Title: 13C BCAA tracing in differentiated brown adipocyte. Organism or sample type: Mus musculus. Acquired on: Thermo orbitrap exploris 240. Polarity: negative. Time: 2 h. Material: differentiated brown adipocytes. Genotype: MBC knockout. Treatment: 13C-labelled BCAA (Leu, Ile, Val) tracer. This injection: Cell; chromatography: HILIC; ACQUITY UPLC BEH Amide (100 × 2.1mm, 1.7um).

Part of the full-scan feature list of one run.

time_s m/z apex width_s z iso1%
335 646.049 2.7e5 4 - -
335 523.029 1.3e5 4 - -
335 521.021 7.5e4 4 - -
336 874.096 8.9e5 3 1 56
336 79.957 7.3e5 5 - -
336 125.007 5.3e5 5 - -
336 122.976 4.4e5 4 - -
336 146.046 3.2e5 3 - -
336 125.005 2.9e5 4 - -
336 137.987 2.6e5 3 - -
336 286.060 1.6e5 4 - -
336 374.036 1.5e5 3 - -
336 885.086 1.2e5 3 - -
336 203.087 1.0e5 7 - -
336 662.013 8.0e4 3 - -
337 120.029 7.7e5 3 - -
337 180.066 7.7e5 3 - -
337 193.035 1.8e5 15 - -
337 293.049 1.8e5 13 - -
337 896.078 1.4e5 3 - -
337 250.021 1.3e5 3 - -
337 171.103 6.6e4 125 - -
337 255.072 6.3e4 11 - -
338 286.978 6.0e5 3 - -
338 116.072 4.6e5 6 - -
338 306.086 4.6e5 5 - -
338 364.092 3.0e5 5 - -
338 418.000 2.9e5 3 - -
338 273.000 2.2e5 3 - -
338 396.006 1.8e5 3 - -
338 492.119 1.7e5 5 - -
338 396.018 1.6e5 6 - -
338 536.997 1.4e5 5 - -
338 433.974 1.2e5 5 - -
338 99.009 1.0e5 8 - -
338 305.070 1.0e5 5 - -
338 377.099 9.7e4 5 - -
338 79.956 7.5e4 5 - -
338 146.028 7.0e4 12 - -
339 128.035 7.9e5 3 1 12
